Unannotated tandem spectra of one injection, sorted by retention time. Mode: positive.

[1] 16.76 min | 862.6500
INTERMEDIATE (5–30 %)	818.5458,831.5944,845.5815,802.5147,788.5762,801.4886,826.5594,734.6799
DOMINANT (> 30 %)	830.5073,844.5353

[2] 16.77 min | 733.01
INTERMEDIATE (5–30 %)	697.4116,673.4873,688.4386,659.4521,696.4683
DOMINANT (> 30 %)	701.4402,700.4717,715.4376,714.4939,689.4086

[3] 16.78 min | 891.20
INTERMEDIATE (5–30 %)	846.5595,847.6252,854.6158,831.4746,817.5734,855.5264
DOMINANT (> 30 %)	859.5046,858.4624,873.5097,872.5308

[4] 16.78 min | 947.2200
INTERMEDIATE (5–30 %)	902.6087,819.5539,818.6458,903.6124,873.5750,911.6013
DOMINANT (> 30 %)	914.5610,915.5413,928.5447,929.5062

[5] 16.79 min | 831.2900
INTERMEDIATE (5–30 %)	787.4830,703.2739,795.5402,769.5339,771.4991,786.4937
DOMINANT (> 30 %)	799.4539,798.4371,813.5263,812.6346

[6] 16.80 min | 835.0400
INTERMEDIATE (5–30 %)	790.5079,557.1959,791.4582,561.2211,775.5247
DOMINANT (> 30 %)	803.4448,802.4295,816.5093,817.4877,687.3076

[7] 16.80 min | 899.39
INTERMEDIATE (5–30 %)	855.6364,839.4952,825.5390,862.6599,854.8283,824.8040
DOMINANT (> 30 %)	867.5820,866.7222,881.5838,880.7186

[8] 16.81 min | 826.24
INTERMEDIATE (5–30 %)	781.6495,751.6013,782.6108,766.5222,765.5090,752.5157
DOMINANT (> 30 %)	793.4625,794.4952,807.5949,808.5406

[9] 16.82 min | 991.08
INTERMEDIATE (5–30 %)	947.6422,946.5936,862.6838,863.6348,954.5602,931.6281
DOMINANT (> 30 %)	958.5266,959.5491,972.5680,973.5093

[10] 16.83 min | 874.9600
INTERMEDIATE (5–30 %)	831.6331,830.5565,838.7421,747.6158,801.5522,812.5525
DOMINANT (> 30 %)	842.4674,843.5020,856.5323,857.4988

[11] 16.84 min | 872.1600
INTERMEDIATE (5–30 %)	827.5229,835.5480,797.5800,743.4976,811.4988,836.5287
DOMINANT (> 30 %)	839.4714,853.4752,840.4724,854.5015

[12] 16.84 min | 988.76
INTERMEDIATE (5–30 %)	944.5945,971.6344,952.6378,860.5687,928.6632,945.6249,929.5945
DOMINANT (> 30 %)	956.5018,970.6143,957.5986

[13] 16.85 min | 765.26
INTERMEDIATE (5–30 %)	691.5001,729.4454,704.4972
DOMINANT (> 30 %)	733.5211,732.4562,747.4622,746.4484,721.4849,705.5331,720.5046

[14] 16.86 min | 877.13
INTERMEDIATE (5–30 %)	832.5731,833.5044,803.5131,816.5150,817.5038,840.5281
DOMINANT (> 30 %)	844.4493,858.4513,845.4778,859.5848

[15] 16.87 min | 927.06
INTERMEDIATE (5–30 %)	883.5555,890.6365,866.6400,798.5701,864.5203
DOMINANT (> 30 %)	894.5005,895.5214,908.5340,909.6301,882.4522

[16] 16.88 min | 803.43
INTERMEDIATE (5–30 %)	759.4736,743.5244,770.7645,729.5095,784.6744,741.5292,767.4228,773.6132
DOMINANT (> 30 %)	771.4763,785.4792

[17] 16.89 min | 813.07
INTERMEDIATE (5–30 %)	769.4678,685.4861,768.4232,684.2304,753.4666,738.4611
DOMINANT (> 30 %)	781.4550,780.4528,794.4277,795.4440

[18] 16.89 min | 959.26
INTERMEDIATE (5–30 %)	914.5847,899.4598,830.6519,831.6005,915.5851,922.5659
DOMINANT (> 30 %)	927.5892,926.5182,940.5913,941.5402

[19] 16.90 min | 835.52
INTERMEDIATE (5–30 %)	561.2057,775.4803,557.3516,691.3531,761.6028,707.6202
DOMINANT (> 30 %)	803.5192,817.4720,687.2553,791.6364

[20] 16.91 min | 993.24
INTERMEDIATE (5–30 %)	949.5256,865.6244,948.5955,919.5953,956.5419,864.5737
DOMINANT (> 30 %)	960.5264,961.5718,974.5376,975.5398

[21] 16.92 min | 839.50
INTERMEDIATE (5–30 %)	765.3135,795.4764,803.4648,779.5171,711.4081,777.4128,763.4255,808.4605
DOMINANT (> 30 %)	807.4149,821.4161

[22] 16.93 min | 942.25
INTERMEDIATE (5–30 %)	897.5166,813.5414,905.6692,898.5760,881.5223,867.5041
DOMINANT (> 30 %)	909.4857,923.5142,910.4854,924.5097

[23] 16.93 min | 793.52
INTERMEDIATE (5–30 %)	719.4926,733.5140,731.4121,665.4949,705.3896,717.4715,762.4180
DOMINANT (> 30 %)	761.4001,775.4555,749.4305

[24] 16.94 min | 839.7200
INTERMEDIATE (5–30 %)	779.4129,803.5560,795.5198,808.4847,765.5820,822.5960,711.4350,809.6223
DOMINANT (> 30 %)	807.4604,821.5057

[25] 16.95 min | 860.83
INTERMEDIATE (5–30 %)	816.5095,801.6152,800.4697,817.4389,824.4356,787.5369
DOMINANT (> 30 %)	828.4244,842.4761,829.5456,843.4309

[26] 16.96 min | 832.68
INTERMEDIATE (5–30 %)	788.4874,789.5203,802.5009,758.4858,771.6240,759.4096
DOMINANT (> 30 %)	800.4159,814.4753,801.4388,815.5943

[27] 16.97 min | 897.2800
INTERMEDIATE (5–30 %)	852.6195,861.5313,853.5538,836.7349,837.5289,823.4947
DOMINANT (> 30 %)	865.5733,864.5362,879.4796,878.5602

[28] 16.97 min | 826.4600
INTERMEDIATE (5–30 %)	766.4372,793.8718,712.7808,807.8489,752.5890,781.9548,809.5157
DOMINANT (> 30 %)	794.5376,808.6026,782.5915

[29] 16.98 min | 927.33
INTERMEDIATE (5–30 %)	799.5219,883.5811,882.5997,891.5821,890.5715,853.5635
DOMINANT (> 30 %)	895.5049,894.4796,908.5273,909.5052

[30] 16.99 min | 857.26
INTERMEDIATE (5–30 %)	797.4735,813.5420,783.5746,812.5536,795.5523,826.5283
DOMINANT (> 30 %)	825.4625,839.5214,824.4687,838.4987

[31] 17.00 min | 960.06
INTERMEDIATE (5–30 %)	915.5322,831.6180,923.5691,924.5133,916.6155,832.5751
DOMINANT (> 30 %)	927.5259,941.5103,928.5366,942.5303

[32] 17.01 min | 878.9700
INTERMEDIATE (5–30 %)	834.5246,805.4906,842.5185,835.5316,751.5461,819.4754
DOMINANT (> 30 %)	846.4835,847.4789,860.4573,861.4529

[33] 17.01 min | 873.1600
INTERMEDIATE (5–30 %)	829.4709,828.4981,837.5178,836.5534,813.4739,745.5154
DOMINANT (> 30 %)	840.4708,841.4669,854.5111,855.4528

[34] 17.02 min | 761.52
INTERMEDIATE (5–30 %)	725.3359,730.5178,701.5194,687.4531,742.8860,633.4341,744.5748
DOMINANT (> 30 %)	729.4386,743.4941,717.3528

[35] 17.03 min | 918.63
INTERMEDIATE (5–30 %)	874.4817,901.5746,887.4966,899.9684,882.5445,844.4318,790.4393,858.5381
DOMINANT (> 30 %)	886.4912,900.6417

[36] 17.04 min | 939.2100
INTERMEDIATE (5–30 %)	894.5698,865.6062,895.5626,811.5655,902.6194,879.5759
DOMINANT (> 30 %)	906.4951,907.5812,920.5623,921.6336

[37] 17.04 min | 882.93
INTERMEDIATE (5–30 %)	838.5001,809.5098,846.4918,839.5117,822.6176,754.6093
DOMINANT (> 30 %)	850.4743,851.5439,864.4549,865.5279

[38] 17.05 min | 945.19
INTERMEDIATE (5–30 %)	900.6979,901.5778,817.6166,909.6276,883.4987,816.6008
DOMINANT (> 30 %)	913.5441,912.5330,927.4152,926.5199

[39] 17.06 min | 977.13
INTERMEDIATE (5–30 %)	933.6192,932.5173,848.4719,916.6147,915.4942,917.6525
DOMINANT (> 30 %)	944.5274,945.4954,958.5341,959.5391

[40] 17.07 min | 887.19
INTERMEDIATE (5–30 %)	842.6491,812.5799,851.6837,759.6729,826.5408
DOMINANT (> 30 %)	854.4554,855.5096,868.4770,869.4752,843.5457

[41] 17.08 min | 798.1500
INTERMEDIATE (5–30 %)	737.5045,754.5051,723.4468,761.4481,738.4620
DOMINANT (> 30 %)	765.4368,779.4783,766.4625,780.4904,753.4755

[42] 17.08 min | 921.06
INTERMEDIATE (5–30 %)	884.3395,877.5097,792.5889,846.4656,860.5494
DOMINANT (> 30 %)	888.4896,889.5351,902.5175,903.4887,876.4525

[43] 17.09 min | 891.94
INTERMEDIATE (5–30 %)	847.4623,860.4058,817.5261,831.5583,763.5201,874.6700,855.5320,829.4951
DOMINANT (> 30 %)	859.4685,873.4655

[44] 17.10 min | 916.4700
INTERMEDIATE (5–30 %)	880.6354,871.7828,856.5229,853.9059,872.6497,885.5227
DOMINANT (> 30 %)	884.4963,883.5594,898.5491,897.6733

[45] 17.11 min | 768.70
INTERMEDIATE (5–30 %)	709.4538,708.3569,725.5544,732.4741,695.4160
DOMINANT (> 30 %)	736.4462,750.5041,737.4575,751.4633,724.3898

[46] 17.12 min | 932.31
INTERMEDIATE (5–30 %)	887.5180,803.4850,895.5777,888.5887,857.4976,871.5652
DOMINANT (> 30 %)	899.5262,913.5354,900.5327,914.5357

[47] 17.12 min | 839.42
INTERMEDIATE (5–30 %)	820.7720,765.5765,779.5948,806.6498,777.5368,803.5420,809.5709
DOMINANT (> 30 %)	807.5493,821.5773,795.5781

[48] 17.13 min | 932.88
INTERMEDIATE (5–30 %)	889.5974,897.6114,888.5497,896.5825,805.6111,804.5640
DOMINANT (> 30 %)	900.5005,914.5172,901.5115,915.5630

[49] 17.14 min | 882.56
INTERMEDIATE (5–30 %)	851.5259,822.4595,846.3526,808.4727,739.4964,806.5304,865.4582
DOMINANT (> 30 %)	850.4117,864.4343,838.4181

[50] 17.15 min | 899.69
INTERMEDIATE (5–30 %)	868.5419,771.4752,863.4529,882.5122,839.4289,825.5399,837.5771
DOMINANT (> 30 %)	867.4837,881.5831,855.5077

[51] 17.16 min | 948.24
INTERMEDIATE (5–30 %)	819.5580,911.6065,903.5550,904.5372,885.6360,820.5351
DOMINANT (> 30 %)	915.5060,929.5818,916.5541,930.6259

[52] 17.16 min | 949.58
INTERMEDIATE (5–30 %)	916.6575,905.6032,821.5761,930.8268,913.3663,889.5587,875.5821,918.5111
DOMINANT (> 30 %)	917.5519,931.6038

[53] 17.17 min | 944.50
INTERMEDIATE (5–30 %)	899.6035,900.6083,908.5674,816.6301,913.5938,883.6135
DOMINANT (> 30 %)	911.6114,912.5534,926.5538,925.5629

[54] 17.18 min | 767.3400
INTERMEDIATE (5–30 %)	723.4964,707.4080,705.4579,731.5034,730.6454,722.4197
DOMINANT (> 30 %)	735.4483,749.4379,734.4567,748.5082

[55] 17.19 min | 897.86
INTERMEDIATE (5–30 %)	853.5204,866.5352,880.6234,823.5306,769.5881,837.5744,861.4348,835.4975
DOMINANT (> 30 %)	865.4971,879.5153

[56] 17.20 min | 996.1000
INTERMEDIATE (5–30 %)	978.5968,951.6030,867.6089,959.5782,952.6707,933.5729,921.6237
DOMINANT (> 30 %)	963.5957,977.5294,964.6365

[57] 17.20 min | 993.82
INTERMEDIATE (5–30 %)	865.5656,962.4789,957.6143,976.5588,931.5417,933.5549,919.6844
DOMINANT (> 30 %)	961.5391,975.5298,949.4446

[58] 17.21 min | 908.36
INTERMEDIATE (5–30 %)	864.5589,833.5429,871.5760,847.5363,848.5602
DOMINANT (> 30 %)	875.5721,890.5114,876.5936,889.6147,863.5773

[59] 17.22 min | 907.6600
INTERMEDIATE (5–30 %)	779.4349,847.5612,833.5078,890.5887,871.4706,831.4379,877.6701
DOMINANT (> 30 %)	875.4903,889.4530,863.3950

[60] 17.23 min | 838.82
INTERMEDIATE (5–30 %)	794.5318,795.6286,779.4819,802.4785,764.4214,778.4413
DOMINANT (> 30 %)	806.4804,820.5401,807.4820,821.4963

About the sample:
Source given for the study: uncultured eukaryote
Acquired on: LTQ XL
Study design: Solid-phase extracts of marine dissolved organic matter from seawater collected at a pier were analysed by mass spectrometry. The runs are test injections of the extracts plus a methanol blank, with no experimental comparison.
Preparation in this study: Seawater dissolved organic matter extracted on PPL resin, eluted with methanol; LTQ XL mass spectrometry.
Run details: extract: PPL resin solid-phase extraction, methanol eluate; setting: pier seawater; method: LTQ XL; material: marine dissolved organic matter from seawater
Data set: SIO Pierwater Marine DOM extract by PPL Resin
Keywords: Marine DOM
Repository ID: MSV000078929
